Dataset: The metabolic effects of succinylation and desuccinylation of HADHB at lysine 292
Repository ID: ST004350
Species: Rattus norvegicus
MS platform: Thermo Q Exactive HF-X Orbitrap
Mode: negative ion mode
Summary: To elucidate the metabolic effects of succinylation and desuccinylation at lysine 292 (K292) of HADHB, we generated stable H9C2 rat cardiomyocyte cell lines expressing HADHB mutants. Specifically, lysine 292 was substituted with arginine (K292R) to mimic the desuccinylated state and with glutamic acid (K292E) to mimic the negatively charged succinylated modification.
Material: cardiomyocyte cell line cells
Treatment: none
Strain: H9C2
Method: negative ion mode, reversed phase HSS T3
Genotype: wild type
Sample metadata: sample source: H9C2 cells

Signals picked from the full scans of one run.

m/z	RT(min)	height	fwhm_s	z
89.0234	3.92	4.4e7	3	-
101.0597	3.96	2.5e7	6	1
87.0078	3.96	1.1e7	10	-
353.0477	4.01	8.7e7	11	1
157.0860	4.01	1.5e7	26	-
880.8736	4.06	7.6e6	4	2
89.0234	4.07	4.6e7	16	-
235.0007	4.10	2.8e8	6	1
278.9889	4.10	1.8e8	6	1
232.9840	4.10	2.4e7	6	1
150.0009	4.10	2.3e7	6	-
174.9964	4.10	1.4e7	6	1
96.9589	4.10	1.0e7	105	-
292.9595	4.10	7.0e6	6	1
241.0717	4.12	5.5e7	4	1
165.0397	4.14	2.2e8	5	-
225.0615	4.14	1.4e8	5	-
149.0089	4.14	2.2e7	5	-
166.0389	4.14	1.7e7	5	1
226.0615	4.14	1.6e7	4	-
167.0368	4.14	1.4e7	4	-
201.0168	4.14	1.0e7	5	-
227.0576	4.14	7.1e6	5	-
187.0964	4.15	1.8e8	4	1
331.1327	4.15	5.6e7	6	1
209.0791	4.15	1.5e7	6	-
87.0078	4.15	1.1e7	11	-
125.0960	4.15	7.7e6	6	-
353.1154	4.15	7.0e6	7	-
183.1023	4.16	1.3e7	6	1
126.0684	4.17	1.7e7	7	-
292.1083	4.17	1.2e7	5	1
275.1104	4.19	4.1e7	6	1
208.0638	4.19	3.3e7	8	1
126.0599	4.20	2.1e9	6	1
125.0533	4.20	9.4e7	7	-
454.1093	4.20	1.0e7	8	1
486.1378	4.20	7.4e6	5	-
184.0182	4.21	1.5e7	8	1
246.0186	4.21	7.1e6	7	-
